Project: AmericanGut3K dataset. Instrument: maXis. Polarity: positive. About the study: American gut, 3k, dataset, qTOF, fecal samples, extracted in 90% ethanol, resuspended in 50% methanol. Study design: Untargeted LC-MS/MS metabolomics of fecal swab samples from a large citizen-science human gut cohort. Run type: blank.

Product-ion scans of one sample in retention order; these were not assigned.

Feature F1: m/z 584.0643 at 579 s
strong (>30%): 282.275 226.948 582.380 80.951 483.381 255.216 248.856 261.184 332.964 115.074 580.825 550.642 582.352 118.083 173.078 317.956 581.891 180.075 135.002 250.089 530.314 333.116 426.806 209.089 355.934 566.382 581.289
medium (5-30%): 251.008 363.929 336.796 369.797 416.764 184.885 467.347 148.006 198.013

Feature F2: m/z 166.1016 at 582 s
strong (>30%): 166.098 124.087
medium (5-30%): 125.081 83.059 149.082
weak (<5%): 148.085 134.958 108.081 150.067 126.092 138.098 124.165

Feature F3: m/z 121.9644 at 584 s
strong (>30%): 121.966 80.048
medium (5-30%): 110.006

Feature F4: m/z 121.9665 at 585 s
strong (>30%): 121.965 120.102 109.049

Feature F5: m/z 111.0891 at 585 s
strong (>30%): 111.091
weak (<5%): 106.018

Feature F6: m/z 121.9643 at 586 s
strong (>30%): 122.070 122.094 121.966
medium (5-30%): 121.077

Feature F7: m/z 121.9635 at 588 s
strong (>30%): 121.965 80.048 94.065

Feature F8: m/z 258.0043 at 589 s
strong (>30%): 90.976
medium (5-30%): 190.019 104.009 87.977 122.019 132.005 189.143 147.021 229.128 203.133
weak (<5%): 240.266

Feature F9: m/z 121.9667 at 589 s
strong (>30%): 121.966 122.093 122.068
medium (5-30%): 121.923

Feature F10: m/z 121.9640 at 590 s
strong (>30%): 122.096 121.964 122.071
medium (5-30%): 121.087

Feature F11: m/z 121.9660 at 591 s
strong (>30%): 121.965
medium (5-30%): 77.040 112.956 105.065

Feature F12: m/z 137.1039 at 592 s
strong (>30%): 137.106
medium (5-30%): 95.057
weak (<5%): 107.076
